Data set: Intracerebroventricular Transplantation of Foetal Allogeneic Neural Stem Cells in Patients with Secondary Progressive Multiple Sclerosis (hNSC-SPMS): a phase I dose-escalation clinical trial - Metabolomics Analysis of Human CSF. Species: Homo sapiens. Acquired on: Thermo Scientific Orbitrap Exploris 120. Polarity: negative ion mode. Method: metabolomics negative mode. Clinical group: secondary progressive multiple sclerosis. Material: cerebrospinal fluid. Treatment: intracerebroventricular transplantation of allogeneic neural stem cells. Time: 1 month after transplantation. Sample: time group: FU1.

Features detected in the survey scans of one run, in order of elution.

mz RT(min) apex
510.9800 0.73 2.3e5
601.9767 0.73 2.1e5
525.0168 0.73 1.3e5
748.9453 0.73 9.4e5
75.0088 0.73 7.4e5
303.0051 0.73 7.1e5
91.0221 0.73 6.9e5
385.0081 0.73 6.7e5
579.9665 0.73 6.5e5
640.9635 0.73 6.2e5
586.9552 0.73 5.5e5
576.9519 0.73 4.5e5
346.9738 0.73 3.9e5
668.9774 0.73 3.0e5
674.9570 0.73 2.9e5
524.9956 0.73 2.8e5
615.9904 0.73 2.4e5
467.0112 0.73 2.4e5
736.9242 0.73 2.1e5
621.4696 0.73 2.1e5
721.9572 0.73 1.9e5
682.9389 0.73 1.8e5
382.9560 0.74 9.9e5
696.9890 0.74 7.5e5
234.9812 0.74 6.8e5
830.9484 0.74 5.2e5
531.9571 0.74 4.3e5
652.9266 0.74 4.3e5
613.9603 0.74 4.2e5
707.9434 0.74 3.8e5
428.9770 0.74 3.5e5
466.9748 0.74 3.5e5
627.9759 0.74 3.4e5
774.9216 0.74 2.8e5
544.9453 0.74 2.8e5
638.9287 0.74 2.6e5
585.9460 0.74 2.6e5
612.4451 0.74 2.2e5
614.9279 0.74 2.1e5
692.9186 0.74 2.1e5
658.0002 0.74 1.9e5
688.9729 0.74 1.8e5
573.4603 0.74 1.6e5
600.9707 0.74 1.1e6
762.9609 0.74 7.6e5
620.9670 0.74 5.8e5
411.9908 0.74 4.5e5
868.9250 0.74 4.4e5
586.9739 0.74 4.1e5
681.9638 0.74 4.0e5
182.0128 0.74 3.9e5
870.9412 0.74 3.9e5
504.9709 0.74 3.2e5
543.9377 0.74 3.1e5
894.9022 0.74 3.1e5
659.9343 0.74 2.8e5
647.9540 0.74 2.7e5
616.9441 0.74 2.7e5
755.9531 0.74 2.6e5
739.9204 0.74 2.4e5
892.8863 0.74 2.3e5
592.9258 0.74 2.2e5
787.9284 0.74 2.1e5
788.9377 0.74 6.2e5
152.9782 0.74 6.0e5
673.9503 0.74 5.1e5
538.9645 0.74 5.1e5
767.9340 0.74 3.2e5
647.9719 0.74 3.2e5
760.9260 0.74 2.9e5
950.9277 0.74 2.7e5
820.9161 0.74 2.7e5
746.9289 0.74 2.7e5
936.9126 0.74 2.6e5
593.4565 0.74 1.7e5
784.8865 0.74 1.6e5
846.9210 0.74 1.6e5
715.4531 0.74 1.6e5
517.9591 0.75 3.3e5
667.9478 0.75 2.9e5
697.9109 0.75 2.7e5
908.9176 0.75 2.7e5
587.9819 0.75 2.5e5
952.9433 0.75 2.4e5
698.9188 0.75 2.4e5
607.9492 0.75 2.3e5
221.0019 0.75 2.2e5
813.9066 0.75 2.1e5
788.9073 0.75 1.4e5
831.9529 0.75 1.3e5
614.9860 0.75 1.1e6
551.9533 0.75 5.0e5
706.9348 0.75 5.0e5
442.9927 0.75 4.8e5
633.9559 0.75 4.6e5
604.9355 0.75 4.3e5
693.9460 0.75 4.2e5
659.9528 0.75 4.1e5
142.9965 0.75 3.8e5
603.9277 0.75 3.7e5
623.9232 0.75 3.5e5
509.9438 0.75 3.4e5
671.9330 0.75 2.9e5
730.8964 0.75 2.6e5
616.9158 0.75 2.5e5
663.9169 0.75 2.4e5
773.9120 0.75 2.1e5
692.9382 0.75 2.1e5
799.8871 0.75 1.9e5
347.0198 0.75 1.8e5
626.4422 0.75 1.5e5
804.9115 0.75 1.4e5
680.9579 0.76 1.2e6
591.9472 0.76 6.6e5
720.9501 0.76 5.5e5
802.9537 0.76 4.9e5
854.9096 0.76 4.6e5
606.9702 0.76 4.4e5
664.9252 0.76 4.2e5
524.9676 0.76 4.0e5
645.9366 0.76 3.4e5
563.9336 0.76 3.0e5
164.9781 0.76 3.0e5
610.9350 0.76 2.8e5
597.9278 0.76 2.2e5
768.8729 0.76 2.1e5
278.9865 0.76 2.0e5
227.1014 0.76 1.7e5
632.9488 0.76 6.5e5
599.9622 0.76 6.5e5
786.9223 0.76 5.8e5
504.9518 0.76 5.6e5
625.9409 0.76 5.6e5
182.9887 0.76 5.5e5
565.9688 0.76 4.9e5
685.9306 0.76 4.8e5
644.9273 0.76 4.3e5
570.9415 0.76 4.0e5
545.9726 0.76 3.8e5
651.9369 0.76 3.5e5
726.9321 0.76 3.4e5
577.9496 0.76 3.1e5
630.9596 0.76 2.9e5
580.4680 0.76 2.9e5
717.9072 0.76 2.6e5
587.9536 0.76 2.4e5
582.9221 0.76 2.2e5
648.9505 0.76 2.2e5
592.4487 0.76 2.1e5
733.9397 0.76 1.9e5
641.9426 0.76 1.8e5
666.9424 0.77 1.1e6
638.9470 0.77 6.9e5
826.9152 0.77 3.7e5
562.9253 0.77 2.9e5
810.8833 0.77 2.7e5
566.9477 0.77 2.2e5
884.8982 0.77 1.5e5
765.9182 0.77 1.5e5
476.9576 0.77 2.5e5
696.9316 0.77 2.1e5
799.9105 0.77 1.9e5
640.9350 0.77 1.9e5
679.9295 0.77 1.9e5
792.9028 0.77 1.3e5
213.0857 0.77 1.2e5
436.9643 0.78 1.1e6
464.9592 0.78 1.1e6
494.9489 0.78 3.7e5
561.9816 0.78 3.4e5
100.0097 0.78 2.4e5
856.9245 0.78 2.4e5
779.9146 0.78 2.3e5
612.4449 0.78 1.4e5
429.0232 0.78 1.2e5
147.9589 0.78 1.1e5
704.9193 0.78 7.0e5
690.9035 0.78 5.8e5
622.9162 0.78 4.6e5
592.9548 0.78 4.3e5
557.9536 0.78 4.2e5
637.9212 0.78 3.3e5
630.9314 0.78 3.3e5
608.9004 0.78 3.2e5
648.8930 0.78 3.1e5
812.8992 0.78 3.0e5
728.8800 0.78 2.8e5
572.9179 0.78 2.1e5
710.8995 0.78 2.0e5
653.9242 0.78 1.8e5
683.9127 0.78 1.7e5
798.8823 0.78 1.4e5
724.9149 0.78 1.4e5
601.9109 0.78 1.2e5
572.9394 0.78 1.1e5
641.4660 0.78 1.1e5
584.9392 0.79 1.1e6
556.9442 0.79 4.7e5
652.9446 0.79 4.5e5
422.9486 0.79 4.5e5
639.9562 0.79 4.0e5
548.9567 0.79 3.5e5
678.9228 0.79 3.5e5
744.9114 0.79 3.3e5
618.9509 0.79 3.2e5
529.9401 0.79 3.1e5
618.9341 0.79 3.0e5
329.9877 0.79 2.9e5
656.9102 0.79 2.9e5
596.9199 0.79 2.7e5
490.9360 0.79 2.5e5
658.9551 0.79 2.5e5
734.9481 0.79 2.4e5
660.9312 0.79 2.2e5
612.9222 0.79 2.2e5
796.8677 0.79 2.1e5
758.8904 0.79 2.1e5
758.9087 0.79 2.0e5
581.9139 0.79 1.9e5
610.9161 0.79 1.9e5
483.9654 0.79 1.8e5
635.9043 0.79 1.6e5
633.9278 0.79 1.5e5
598.9549 0.79 1.3e6
516.9518 0.79 1.1e6
558.9608 0.79 6.5e5
772.9062 0.79 5.9e5
611.9429 0.79 5.6e5
590.9676 0.79 5.4e5
624.9317 0.79 5.4e5
550.9458 0.79 4.7e5
508.9646 0.79 4.4e5
719.9246 0.79 4.0e5
657.9173 0.79 3.8e5
493.9939 0.79 3.7e5
662.9084 0.79 3.5e5
738.9132 0.79 3.1e5
490.9553 0.79 3.1e5
878.8701 0.79 2.7e5
570.9246 0.79 2.7e5
569.9339 0.79 2.3e5
633.4504 0.79 2.1e5
840.8926 0.79 2.1e5
619.9295 0.79 2.0e5
555.9183 0.79 2.0e5
751.9011 0.79 1.9e5
559.4630 0.79 1.8e5
842.8879 0.79 1.7e5
791.8953 0.79 1.7e5
836.8600 0.79 1.7e5
374.9687 0.79 1.6e5
694.9246 0.79 1.6e5
727.9120 0.79 1.6e5
778.9343 0.79 1.5e5
702.9710 0.79 2.1e5
731.9049 0.79 2.1e5
682.9164 0.79 2.1e5
764.9191 0.79 1.9e5
649.9018 0.79 1.8e5
369.9802 0.79 1.5e5
562.9366 0.79 1.4e5
834.8440 0.79 1.3e5
502.9360 0.80 7.7e5
360.9895 0.80 5.2e5
426.9614 0.80 5.2e5
536.9480 0.80 2.9e5
534.9412 0.80 2.8e5
120.0316 0.80 2.3e5
611.9142 0.80 2.2e5
615.9082 0.80 2.1e5
788.8809 0.80 2.0e5
714.8642 0.80 1.6e5
480.9332 0.80 1.5e5
686.8697 0.80 1.5e5
575.9142 0.80 1.4e5
578.9285 0.80 1.3e5
465.9624 0.80 1.1e5
156.9909 0.80 4.8e5
262.9552 0.80 4.2e5
466.9538 0.80 2.9e5
247.9845 0.80 2.9e5
521.9245 0.80 2.3e5
142.9752 0.80 2.1e5
638.8891 0.80 1.7e5
114.9803 0.80 1.5e5
354.9611 0.81 1.1e6
434.9486 0.81 7.1e5
474.9411 0.81 4.5e5
542.9287 0.81 3.2e5
344.9581 0.81 3.2e5
580.9053 0.81 2.6e5
330.9427 0.81 2.2e5
600.9131 0.81 2.2e5
518.9100 0.81 1.9e5
300.9530 0.81 6.2e5
215.0328 0.81 4.5e5
540.9129 0.81 3.4e5
488.9204 0.81 2.8e5
646.8771 0.81 2.4e5
632.8614 0.81 2.3e5
452.9382 0.81 2.1e5
384.9507 0.81 2.1e5
528.9129 0.81 2.0e5
566.8900 0.81 1.9e5
370.9351 0.81 1.9e5
94.9806 0.81 1.9e5
670.8381 0.81 1.8e5
436.9068 0.81 1.6e5
315.9721 0.81 1.5e5
128.9806 0.81 1.5e5
217.0298 0.81 1.5e5
490.9153 0.81 1.4e5
594.8849 0.81 1.3e5
696.8154 0.81 1.3e5
196.9834 0.81 1.3e5
408.9328 0.81 1.2e5
398.9299 0.81 1.2e5
520.9257 0.81 1.2e5
556.8868 0.81 1.1e5
514.8968 0.81 9.7e4
154.0622 0.81 9.4e4
173.0092 0.81 9.4e4
316.9270 0.81 8.0e4
552.8740 0.81 7.9e4
420.9330 0.82 6.2e5
392.9380 0.82 6.0e5
218.9499 0.82 5.5e5
100.9856 0.82 5.4e5
460.9255 0.82 4.3e5
340.9454 0.82 3.6e5
526.8973 0.82 3.5e5
444.8942 0.82 2.9e5
498.9023 0.82 2.8e5
248.9394 0.82 2.8e5
588.8355 0.82 2.8e5
406.9173 0.82 2.7e5
302.9477 0.82 2.5e5
484.8867 0.82 2.1e5
604.8666 0.82 2.0e5
550.8583 0.82 1.9e5
450.9225 0.82 1.7e5
628.8278 0.82 1.7e5
694.7998 0.82 1.6e5
408.9120 0.82 1.4e5
476.8993 0.82 1.4e5
474.8837 0.82 1.3e5
710.8307 0.82 1.1e5
145.0619 0.82 1.0e5
580.8480 0.82 1.0e5
460.8682 0.82 9.8e4
596.8792 0.82 9.3e4
208.9858 0.82 8.6e4
750.7658 0.82 8.4e4
396.8884 0.82 8.4e4
474.9048 0.82 7.8e4
582.8638 0.82 7.3e4
800.7637 0.82 6.9e4
710.7733 0.82 6.4e4
352.9455 0.82 8.2e5
256.9268 0.82 4.8e5
400.8678 0.82 2.9e5
612.7964 0.82 2.6e5
294.9036 0.82 2.5e5
564.8741 0.82 2.3e5
522.8635 0.82 2.2e5
546.8247 0.82 2.0e5
402.8836 0.82 1.8e5
173.1044 0.82 1.7e5
506.8321 0.82 1.6e5
734.7920 0.82 1.5e5
590.8514 0.82 1.4e5
512.8815 0.82 1.4e5
824.7255 0.82 1.3e5
652.7891 0.82 1.2e5
440.8604 0.82 1.2e5
604.8094 0.82 1.1e5
514.8763 0.82 1.1e5
144.9754 0.82 1.1e5
468.8552 0.82 1.1e5
734.7347 0.82 9.4e4
644.8018 0.82 8.7e4
508.8477 0.82 8.6e4
500.8606 0.82 8.4e4
234.9238 0.82 8.3e4
312.9506 0.82 8.3e4
840.6985 0.82 7.5e4
176.9837 0.82 7.5e4
686.8120 0.82 7.4e4
816.7375 0.82 7.2e4
430.8784 0.82 6.4e4
270.9425 0.83 1.2e6
162.9601 0.83 1.1e6
190.9550 0.83 1.1e6
272.9581 0.83 1.1e6
310.9350 0.83 8.9e5
338.9298 0.83 6.6e5
376.9067 0.83 5.7e5
378.9223 0.83 4.9e5
334.8962 0.83 4.2e5
458.9098 0.83 4.0e5
